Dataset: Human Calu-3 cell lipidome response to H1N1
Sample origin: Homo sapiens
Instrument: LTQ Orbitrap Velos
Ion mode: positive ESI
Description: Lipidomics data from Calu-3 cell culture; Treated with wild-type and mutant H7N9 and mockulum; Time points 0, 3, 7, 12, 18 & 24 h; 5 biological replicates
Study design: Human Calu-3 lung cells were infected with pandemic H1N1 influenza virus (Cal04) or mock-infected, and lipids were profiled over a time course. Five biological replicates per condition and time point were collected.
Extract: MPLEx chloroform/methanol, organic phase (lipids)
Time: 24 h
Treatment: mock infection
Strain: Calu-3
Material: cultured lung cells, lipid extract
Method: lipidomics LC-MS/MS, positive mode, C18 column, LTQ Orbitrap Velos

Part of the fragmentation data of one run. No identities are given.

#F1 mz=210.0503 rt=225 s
MZ: 193.1296; 192.0856; 191.1396; 182.0493; 178.1244; 173.9102; 168.1254; 154.0500; 153.1266; 152.0927; 151.0401; 140.0461; 109.0198; 96.0196
intensity: 100; 96; 17; 39; 34; 11; 22; 16; 16; 20; 13; 11; 13; 11

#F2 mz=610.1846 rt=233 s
MZ: 418.9945; 415.0362; 400.9844; 355.0700; 344.9773; 299.0616; 285.0093; 281.0506; 266.9989; 239.0949; 221.0841; 149.0448
intensity: 6; 11; 13; 100; 5; 16; 26; 13; 5; 12; 27; 15

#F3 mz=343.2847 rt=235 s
MZ: 339.4130; 300.2671; 255.1214; 254.2897; 240.9845; 240.2337; 189.8349; 186.0893; 181.0845; 128.9531; 109.1342; 109.1298; 109.0473; 103.0284
intensity: 39; 38; 100; 34; 86; 92; 35; 34; 40; 63; 28; 25; 36; 34

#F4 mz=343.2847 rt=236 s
MZ: 326.1530; 325.2188; 311.1610; 299.1511; 283.1674; 273.0397; 269.1030; 257.1032; 255.2693; 243.0888; 241.1266; 240.2848; 231.0969; 119.0937
intensity: 40; 48; 24; 19; 21; 37; 40; 20; 36; 75; 21; 35; 100; 49

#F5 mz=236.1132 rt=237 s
MZ: 159.0652; 138.1279
intensity: 40; 100

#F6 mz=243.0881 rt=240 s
MZ: 226.1561; 225.1739; 211.0926; 199.0036; 198.0485; 197.1151; 173.0179; 168.0240; 155.0584; 154.0308; 141.0375; 127.0708; 126.0086; 110.0946
intensity: 37; 74; 10; 99; 100; 12; 17; 28; 30; 48; 13; 10; 10; 20

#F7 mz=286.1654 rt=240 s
MZ: 242.1386; 198.1122; 177.0674; 168.0767; 160.9768; 154.0862; 126.0915
intensity: 9; 41; 100; 7; 5; 36; 24

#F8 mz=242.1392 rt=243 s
MZ: 225.1670; 224.1108; 198.0385; 154.0136; 126.0595
intensity: 11; 11; 100; 31; 13

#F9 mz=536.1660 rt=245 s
MZ: 415.0364; 359.0279; 344.9764; 341.0174; 326.9656; 299.0615; 281.0509; 223.0632; 221.0842; 167.0552; 149.0448; 147.0655
intensity: 57; 14; 22; 11; 6; 100; 87; 12; 13; 14; 65; 5

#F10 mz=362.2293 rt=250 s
MZ: 345.2021; 344.3930; 333.1892; 331.1349; 318.9065; 317.9495; 302.9192; 302.1340; 300.1273; 292.7147; 276.9500; 262.1175; 249.1427; 172.0401
intensity: 11; 45; 5; 8; 6; 9; 9; 5; 6; 5; 6; 6; 53; 100

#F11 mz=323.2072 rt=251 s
MZ: 305.1342; 287.1598; 279.0033; 277.2279; 265.1841; 263.1239; 253.0004; 247.1621; 207.1951; 189.0435; 179.1364; 135.0399; 130.9874; 113.0227
intensity: 54; 7; 5; 5; 61; 6; 11; 65; 26; 100; 6; 7; 50; 23

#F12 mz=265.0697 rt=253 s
MZ: 247.1269; 237.1579; 233.1247; 229.2066; 223.2137; 219.1366; 206.1813; 205.1350; 133.1324
intensity: 100; 5; 6; 5; 5; 11; 25; 7; 5

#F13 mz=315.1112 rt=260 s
MZ: 297.0377; 287.2342; 283.1715; 271.1264; 269.2628; 259.0263; 257.2460; 254.9885; 241.1689; 225.1345; 213.2498; 187.0633; 170.1193; 117.1375
intensity: 100; 15; 24; 11; 25; 8; 14; 7; 22; 12; 7; 13; 8; 26

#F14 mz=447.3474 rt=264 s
MZ: 431.0307; 429.7052; 428.9568; 415.2919; 405.0874; 404.0045; 402.8997; 389.0852; 375.0930; 361.9027; 307.7479; 307.0752; 289.0420; 141.0521
intensity: 29; 11; 34; 5; 6; 5; 12; 10; 5; 13; 7; 42; 100; 81

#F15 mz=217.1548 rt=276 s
MZ: 200.1120; 199.0770; 185.1042; 176.0446; 173.0286; 161.0437; 158.0237; 157.0570; 155.0746; 142.1247; 130.0121; 128.9474; 103.0499; 85.0523
intensity: 18; 86; 100; 56; 83; 6; 8; 35; 42; 84; 10; 10; 11; 13

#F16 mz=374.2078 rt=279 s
MZ: 358.1485; 357.0638; 356.1446; 311.1369; 304.1355; 286.1295
intensity: 4; 42; 100; 4; 96; 19

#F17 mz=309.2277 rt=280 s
MZ: 292.2229; 291.2636; 277.0595; 273.1137; 251.0913; 249.0470; 233.2061; 231.2623; 226.8838; 225.0924; 193.0591; 179.1020; 175.0411; 117.0403
intensity: 5; 100; 8; 20; 34; 6; 17; 7; 5; 6; 10; 6; 55; 23

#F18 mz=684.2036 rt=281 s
MZ: 475.0040; 429.0884; 400.9855; 359.0284; 355.0700; 341.0182; 299.0617; 285.0095; 281.0516; 239.0946; 225.0426; 221.0844; 152.1068; 149.0448
intensity: 7; 33; 7; 100; 61; 65; 16; 20; 11; 19; 32; 38; 11; 31

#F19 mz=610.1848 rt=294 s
MZ: 418.9952; 415.0375; 400.9841; 355.0698; 344.9765; 299.0614; 285.0092; 281.0508; 267.0000; 239.0945; 221.0841; 149.0447
intensity: 6; 9; 13; 100; 4; 17; 29; 15; 5; 12; 31; 17

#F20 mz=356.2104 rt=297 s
MZ: 339.2398; 338.2075; 312.0806; 286.1094; 274.0711; 250.1123
intensity: 6; 12; 5; 100; 6; 37

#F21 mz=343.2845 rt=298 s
MZ: 326.2374; 325.2434; 310.9799; 299.0509; 297.2260; 292.9891; 285.0791; 284.1042; 243.0877; 240.2963; 231.1557; 219.1883; 203.0982; 119.0384
intensity: 18; 100; 10; 9; 10; 11; 13; 11; 67; 57; 92; 10; 15; 21

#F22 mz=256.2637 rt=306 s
MZ: 239.1221; 238.1014; 220.1402; 159.0042; 131.0678
intensity: 18; 17; 5; 100; 5

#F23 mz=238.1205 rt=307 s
MZ: 221.1013; 220.1918; 206.0746; 196.0849; 195.1520; 192.1173; 180.1410; 178.1257; 158.8917; 156.1031; 109.0897
intensity: 9; 57; 7; 20; 9; 8; 15; 8; 5; 100; 5

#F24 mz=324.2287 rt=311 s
MZ: 307.2233; 306.0608; 280.1818; 256.1323; 254.1778; 212.0882; 210.1267; 186.1028; 141.9878
intensity: 7; 9; 7; 18; 100; 63; 15; 6; 4

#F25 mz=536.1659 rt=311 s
MZ: 415.0368; 359.0286; 344.9763; 341.0180; 326.9650; 299.0616; 281.0511; 239.0954; 223.0637; 221.0844; 167.0553; 149.0448; 147.0654
intensity: 55; 18; 23; 12; 5; 100; 97; 6; 10; 15; 12; 67; 5

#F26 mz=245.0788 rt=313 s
MZ: 245.0788; 227.1813; 227.1437; 217.0410; 201.0460; 183.0475; 142.0746; 142.0116; 135.9638; 128.9536; 122.0472; 111.0442; 108.8742
intensity: 100; 3; 3; 20; 4; 2; 3; 2; 2; 15; 2; 3; 2

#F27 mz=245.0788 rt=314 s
MZ: 228.1439; 227.1526; 217.0443; 215.0752; 213.0315; 209.1330; 204.1547; 203.1179; 199.0948; 183.1706; 169.1279; 161.1232; 149.1656; 130.9650
intensity: 10; 100; 8; 7; 17; 8; 6; 8; 21; 9; 12; 7; 6; 6

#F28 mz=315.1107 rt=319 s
MZ: 300.2339; 298.1972; 297.1059; 287.1543; 285.1183; 279.1122; 269.1190; 257.1222; 255.1621; 241.2361; 237.1028; 212.1364; 203.0550; 117.0913
intensity: 10; 38; 89; 14; 10; 19; 26; 16; 31; 10; 12; 100; 25; 43

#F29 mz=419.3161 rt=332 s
MZ: 402.2997; 401.2028; 391.1887; 387.1256; 384.2013; 359.0646; 293.1740; 275.1505; 148.9747; 127.0296; 84.9960
intensity: 7; 23; 4; 5; 6; 6; 55; 100; 15; 60; 11

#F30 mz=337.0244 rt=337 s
MZ: 320.1022; 319.1123; 301.8844; 301.1643; 295.0636; 292.8685; 291.1819; 279.0904; 277.2025; 254.9201; 252.1169; 231.0195; 203.1935; 163.0049
intensity: 10; 100; 7; 7; 10; 8; 8; 10; 14; 6; 7; 6; 6; 6

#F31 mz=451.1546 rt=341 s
MZ: 433.1591; 407.0993; 405.2332; 395.0591; 394.0292; 393.0266; 391.0150; 387.1974; 377.1623; 352.7906; 331.1071
intensity: 68; 6; 4; 100; 18; 6; 6; 39; 6; 5; 5

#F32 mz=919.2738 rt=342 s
MZ: 913.3866; 909.8333; 901.1356; 874.8201; 873.6085; 859.5776; 856.4789; 843.1039; 832.7595; 831.6394; 745.6139; 733.7456; 634.4077; 471.1664
intensity: 18; 23; 100; 27; 16; 42; 32; 29; 48; 87; 18; 18; 16; 26

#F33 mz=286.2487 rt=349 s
MZ: 269.1353; 268.2046; 254.1463; 251.1062; 243.9827; 241.2700; 229.9214; 227.1466; 226.1448; 208.0396; 186.0900
intensity: 100; 33; 5; 5; 8; 17; 8; 10; 9; 6; 9

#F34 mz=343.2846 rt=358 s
MZ: 326.1239; 325.1155; 311.1541; 308.0011; 299.0822; 297.0972; 287.3465; 284.9772; 283.0542; 258.1611; 243.1056; 240.1862; 231.1514; 118.9985
intensity: 33; 100; 13; 15; 34; 15; 15; 20; 24; 15; 84; 42; 72; 29

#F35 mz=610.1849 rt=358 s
MZ: 418.9947; 415.0360; 400.9843; 355.0700; 344.9778; 299.0612; 285.0096; 281.0510; 266.9998; 239.0949; 221.0844; 149.0448
intensity: 5; 7; 11; 100; 5; 15; 25; 14; 5; 10; 29; 15

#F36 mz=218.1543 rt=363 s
MZ: 201.0184; 200.0108; 188.0104; 187.0522; 176.0939; 161.9494; 160.1070; 159.0637; 158.0748; 156.0182; 140.9612; 126.0899; 115.1400; 84.0213
intensity: 30; 100; 5; 48; 9; 20; 8; 12; 8; 23; 10; 11; 9; 4

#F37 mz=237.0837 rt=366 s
MZ: 219.1189; 209.1650; 194.9814; 193.1657; 191.1117
intensity: 38; 9; 100; 6; 17

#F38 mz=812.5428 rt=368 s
MZ: 797.3174; 795.5490; 794.4789; 748.0670; 725.5658; 714.5784; 698.2562; 645.5628; 627.5984; 615.3752; 606.5560; 605.6108; 454.2737; 207.8589
intensity: 7; 12; 17; 6; 100; 63; 7; 6; 64; 6; 14; 84; 9; 67

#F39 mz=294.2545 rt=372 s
MZ: 277.2261; 276.1245; 224.1340; 195.1265; 154.0176
intensity: 7; 6; 100; 6; 27

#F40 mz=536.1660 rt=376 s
MZ: 415.0367; 359.0276; 344.9767; 341.0169; 326.9658; 299.0616; 281.0510; 239.0959; 225.0430; 223.0632; 221.0842; 167.0555; 149.0449; 147.0660
intensity: 50; 16; 27; 12; 8; 100; 92; 6; 5; 11; 14; 13; 64; 5

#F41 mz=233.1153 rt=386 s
MZ: 216.1392; 215.1385; 205.1480; 197.1428; 191.1289; 187.0787; 177.1505; 173.1104; 161.1101; 155.1985; 151.1894; 129.0812
intensity: 11; 100; 19; 5; 9; 8; 7; 6; 5; 11; 5; 15

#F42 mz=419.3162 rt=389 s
MZ: 402.0701; 401.1103; 375.1552; 361.1226; 359.0377; 297.0875; 293.1652; 275.0379; 148.9843; 126.9969; 85.0589
intensity: 16; 20; 4; 8; 9; 4; 45; 100; 12; 54; 6

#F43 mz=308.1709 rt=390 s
MZ: 290.1778; 266.9883; 247.0728; 238.1557; 238.0798; 224.9788; 168.0762; 105.0340
intensity: 10; 19; 15; 15; 100; 7; 7; 5

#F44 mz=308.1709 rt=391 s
MZ: 291.1682; 290.1633; 280.3024; 267.0580; 263.8958; 250.1115; 248.2270; 247.0406; 238.1184; 233.1179; 226.1321; 187.9336; 101.0112; 99.0855
intensity: 24; 38; 7; 7; 6; 5; 5; 84; 100; 30; 11; 6; 8; 10

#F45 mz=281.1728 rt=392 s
MZ: 264.2199; 263.2141; 253.1925; 249.1363; 245.1368; 239.1395; 235.1635; 223.1673; 221.1994; 182.1840; 169.0276; 159.1849; 105.0280
intensity: 8; 100; 8; 11; 10; 11; 14; 14; 9; 13; 6; 5; 8

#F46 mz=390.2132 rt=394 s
MZ: 373.1874; 211.0751; 118.0412; 113.0599
intensity: 7; 100; 5; 7

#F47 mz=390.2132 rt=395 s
MZ: 373.1697; 372.2356; 332.1155; 330.1049; 326.9184; 270.2101; 211.1155
intensity: 100; 14; 6; 4; 4; 4; 27

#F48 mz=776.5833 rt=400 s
MZ: 767.4392; 761.5254; 759.6044; 740.4496; 733.3726; 732.3508; 725.4192; 691.7325; 678.8500; 648.3158; 644.9171; 591.6592; 460.2743; 394.1920
intensity: 13; 18; 15; 20; 8; 12; 10; 17; 14; 11; 9; 100; 12; 9

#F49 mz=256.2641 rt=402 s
MZ: 239.9489; 239.1107; 238.1500; 221.1530; 220.2076; 215.8787; 215.0051; 196.0486; 179.0365
intensity: 24; 46; 100; 10; 7; 4; 8; 6; 4

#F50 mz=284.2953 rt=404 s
MZ: 284.2994; 268.0207; 267.1857; 266.1955; 252.3077; 248.2295; 242.1237; 240.0331; 239.1624; 230.1646; 227.0432; 226.0588; 210.8869; 194.1024
intensity: 100; 11; 95; 72; 13; 13; 8; 12; 10; 5; 5; 10; 6; 8

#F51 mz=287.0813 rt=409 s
MZ: 270.1974; 269.1069; 259.3167; 241.2253; 227.1176; 224.9802; 177.0467
intensity: 9; 33; 7; 6; 5; 4; 100

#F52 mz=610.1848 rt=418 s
MZ: 418.9967; 415.0364; 400.9846; 355.0700; 344.9766; 299.0615; 285.0093; 281.0510; 266.9985; 239.0952; 221.0843; 149.0450
intensity: 6; 9; 9; 100; 4; 17; 24; 16; 4; 9; 29; 16

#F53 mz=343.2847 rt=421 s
MZ: 297.1710; 287.0686; 285.0938; 283.0637; 243.0993; 240.2327; 230.9696; 207.0362; 182.9244; 175.1125; 143.0103; 128.9532; 121.0290; 105.0336
intensity: 10; 24; 25; 22; 20; 41; 17; 13; 11; 16; 14; 12; 20; 100

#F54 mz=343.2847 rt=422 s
MZ: 326.1666; 325.1241; 311.2122; 299.1994; 287.1288; 285.1768; 283.1774; 273.2943; 243.0866; 240.2737; 231.1638; 223.0301; 221.2307; 119.0246
intensity: 16; 73; 7; 8; 25; 18; 9; 6; 100; 36; 71; 11; 8; 20

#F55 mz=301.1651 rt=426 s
MZ: 284.9866; 284.2644; 283.1603; 271.1535; 269.2609; 259.1625; 256.9723; 255.2406; 245.0592; 241.1663; 240.1910; 227.2440; 201.0583; 137.0222
intensity: 5; 17; 100; 8; 6; 6; 15; 18; 19; 5; 47; 7; 7; 6

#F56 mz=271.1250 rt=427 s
MZ: 253.1468; 240.2487; 239.1978; 235.2065; 227.1685; 224.9665; 215.1296; 212.2617; 209.8350; 197.9969; 197.1485; 193.0190; 164.9931; 129.0531
intensity: 100; 8; 11; 9; 11; 11; 23; 7; 6; 7; 13; 5; 8; 6

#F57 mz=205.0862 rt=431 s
MZ: 203.2008; 201.1350; 188.0222; 187.1682; 177.0467; 163.9701; 163.0862; 159.0744; 151.9268; 149.1057; 148.0024; 146.9386; 135.1045; 133.0459
intensity: 6; 5; 29; 100; 13; 15; 14; 6; 7; 27; 6; 18; 22; 12

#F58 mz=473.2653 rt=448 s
MZ: 456.0771; 455.0336; 431.4471; 430.4338; 428.7877; 427.3749; 414.9645; 413.8076; 413.0081; 399.2035; 397.0363; 388.1812; 373.1821; 323.0986
intensity: 48; 100; 21; 15; 60; 16; 47; 19; 45; 14; 14; 20; 18; 14

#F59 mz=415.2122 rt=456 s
MZ: 397.1702; 295.0463; 279.0178; 277.0151; 132.9359; 126.9548; 118.9774
intensity: 13; 29; 9; 8; 4; 5; 100

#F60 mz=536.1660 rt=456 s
MZ: 415.0365; 359.0281; 344.9760; 341.0178; 326.9647; 299.0614; 281.0507; 239.0944; 223.0636; 221.0839; 167.0550; 149.0448; 147.0663
intensity: 52; 18; 24; 12; 7; 100; 99; 6; 14; 14; 12; 71; 5
